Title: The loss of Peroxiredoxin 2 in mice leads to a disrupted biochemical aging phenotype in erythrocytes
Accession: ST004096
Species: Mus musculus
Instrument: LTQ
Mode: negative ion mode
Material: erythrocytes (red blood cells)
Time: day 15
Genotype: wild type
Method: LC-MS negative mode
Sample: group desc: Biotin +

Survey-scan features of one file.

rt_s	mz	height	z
41	305.3	1.7e5	-
41	228.8	1.4e5	-
41	344.6	1.3e5	1
41	366.5	1.1e5	1
41	328.6	9.8e4	1
41	266.8	6.9e4	-
41	350.7	6.4e4	-
41	450.5	6.0e4	1
41	550.4	6.0e4	-
41	382.6	5.0e4	-
41	466.5	4.7e4	-
41	129.1	4.2e4	-
41	488.5	4.1e4	1
41	388.7	4.0e4	-
41	472.6	3.7e4	1
41	427.7	3.6e4	-
41	434.6	3.6e4	1
41	428.6	3.4e4	1
41	282.7	3.4e4	-
41	456.7	3.4e4	-
41	444.6	3.2e4	1
41	482.5	3.1e4	-
41	173.0	3.1e4	-
41	312.5	3.1e4	-
41	334.6	2.9e4	-
41	490.5	2.9e4	-
41	671.2	2.9e4	1
41	649.2	2.7e4	-
41	504.6	2.7e4	-
41	650.3	2.6e4	1
41	448.7	2.6e4	-
41	532.6	2.5e4	-
41	638.1	2.5e4	-
41	272.8	2.4e4	-
41	520.5	2.3e4	-
41	511.7	2.2e4	-
41	602.5	2.2e4	-
41	527.8	2.2e4	-
41	571.8	2.1e4	-
41	693.1	2.1e4	-
41	203.0	2.1e4	-
41	468.6	2.1e4	-
41	452.5	2.1e4	-
41	655.2	2.1e4	-
41	404.6	2.1e4	1
41	656.3	2.0e4	-
41	362.6	2.0e4	-
41	525.5	2.0e4	-
41	408.6	2.0e4	-
41	568.5	1.9e4	-
41	440.6	1.9e4	1
41	481.5	1.9e4	-
41	446.5	1.9e4	-
41	220.9	1.8e4	-
41	501.6	1.8e4	-
41	430.6	1.8e4	-
41	646.5	1.8e4	-
41	458.7	1.8e4	-
41	442.6	1.8e4	-
41	632.6	1.8e4	-
41	542.6	1.8e4	-
41	686.8	1.8e4	-
41	609.5	1.7e4	-
41	665.2	1.7e4	-
41	628.7	1.7e4	-
41	522.7	1.6e4	-
41	657.4	1.6e4	-
41	631.7	1.5e4	-
41	614.6	1.5e4	-
41	526.3	1.5e4	-
41	561.7	1.5e4	-
41	642.4	1.4e4	-
41	624.6	1.4e4	-
41	564.5	1.4e4	-
41	595.6	1.4e4	-
42	145.0	4.8e5	-
42	161.0	3.9e5	1
42	260.8	1.1e5	-
42	360.7	5.6e4	-
42	450.0	3.6e4	-
42	467.8	2.8e4	-
42	262.8	2.8e4	-
42	426.1	2.5e4	-
42	583.7	2.5e4	-
42	189.1	2.5e4	-
42	544.1	2.3e4	1
42	548.7	2.3e4	-
42	554.7	2.2e4	-
42	674.6	2.1e4	1
42	622.3	2.1e4	-
42	549.6	2.0e4	-
42	603.8	2.0e4	-
42	572.5	2.0e4	-
42	669.1	1.9e4	1
42	397.8	1.9e4	-
42	662.1	1.9e4	-
42	503.8	1.8e4	-
42	521.5	1.8e4	-
42	652.2	1.8e4	-
42	474.9	1.8e4	-
42	802.0	1.8e4	-
42	687.7	1.8e4	-
42	759.2	1.7e4	-
42	643.0	1.7e4	-
42	597.6	1.7e4	-
42	617.7	1.6e4	-
42	547.5	1.6e4	-
42	694.1	1.6e4	-
42	623.7	1.6e4	-
42	751.0	1.6e4	-
42	710.8	1.5e4	-
42	576.6	1.5e4	-
42	524.4	1.5e4	-
42	256.8	1.5e4	-
42	653.3	1.5e4	-
42	588.5	1.5e4	-
42	443.7	1.4e4	-
42	464.9	1.4e4	-
42	673.8	1.4e4	-
42	580.3	1.3e4	-
42	606.0	1.3e4	-
42	546.4	1.3e4	-
42	453.6	4.2e4	-
42	491.6	4.1e4	1
42	212.5	4.1e4	-
42	553.6	2.9e4	-
42	485.5	2.7e4	-
42	222.2	2.5e4	-
42	566.1	2.4e4	-
42	497.7	2.2e4	-
42	570.7	2.1e4	-
42	475.7	2.0e4	-
42	413.5	1.8e4	-
42	606.5	1.8e4	-
42	582.2	1.8e4	-
42	575.7	1.7e4	-
42	755.6	1.7e4	-
42	455.8	1.7e4	-
42	512.3	1.6e4	-
42	791.8	1.6e4	-
42	681.0	1.5e4	-
42	691.1	1.5e4	-
42	605.5	1.5e4	-
42	645.8	1.5e4	-
42	540.8	1.5e4	-
42	781.1	1.5e4	-
42	819.7	1.5e4	-
42	607.6	1.5e4	-
42	725.4	1.4e4	-
42	535.6	1.4e4	-
42	782.3	1.4e4	-
42	590.9	1.3e4	-
42	730.8	1.3e4	-
42	707.2	1.3e4	-
42	185.3	2.4e5	-
42	285.9	1.5e5	1
42	372.3	5.2e4	-
42	184.3	3.3e4	-
42	124.1	3.0e4	-
42	231.1	2.8e4	-
42	594.8	2.6e4	-
42	569.5	2.5e4	-
42	493.7	2.2e4	-
42	578.5	2.2e4	-
42	179.1	2.1e4	-
42	616.6	2.1e4	-
42	413.1	2.0e4	-
42	555.8	2.0e4	-
42	559.8	1.9e4	-
42	618.5	1.9e4	-
42	665.9	1.9e4	-
42	391.8	1.8e4	-
42	577.6	1.8e4	-
42	275.0	1.7e4	-
42	604.8	1.7e4	-
42	771.6	1.7e4	-
42	737.5	1.7e4	-
42	567.6	1.6e4	-
42	434.0	1.6e4	-
42	807.2	1.6e4	-
42	254.2	1.6e4	-
42	662.7	1.5e4	-
42	837.3	1.5e4	-
42	656.5	1.5e4	-
42	224.1	1.4e4	-
42	821.4	1.4e4	-
42	562.9	1.3e4	-
43	186.1	1.2e6	1
43	150.9	3.1e5	1
43	232.1	1.5e5	1
43	270.0	1.4e5	1
43	373.1	9.1e4	1
43	269.2	5.9e4	-
43	395.1	5.3e4	-
43	268.0	4.4e4	-
43	229.9	4.2e4	-
43	276.1	4.0e4	-
43	291.9	3.3e4	-
43	353.8	3.3e4	-
43	252.0	2.6e4	-
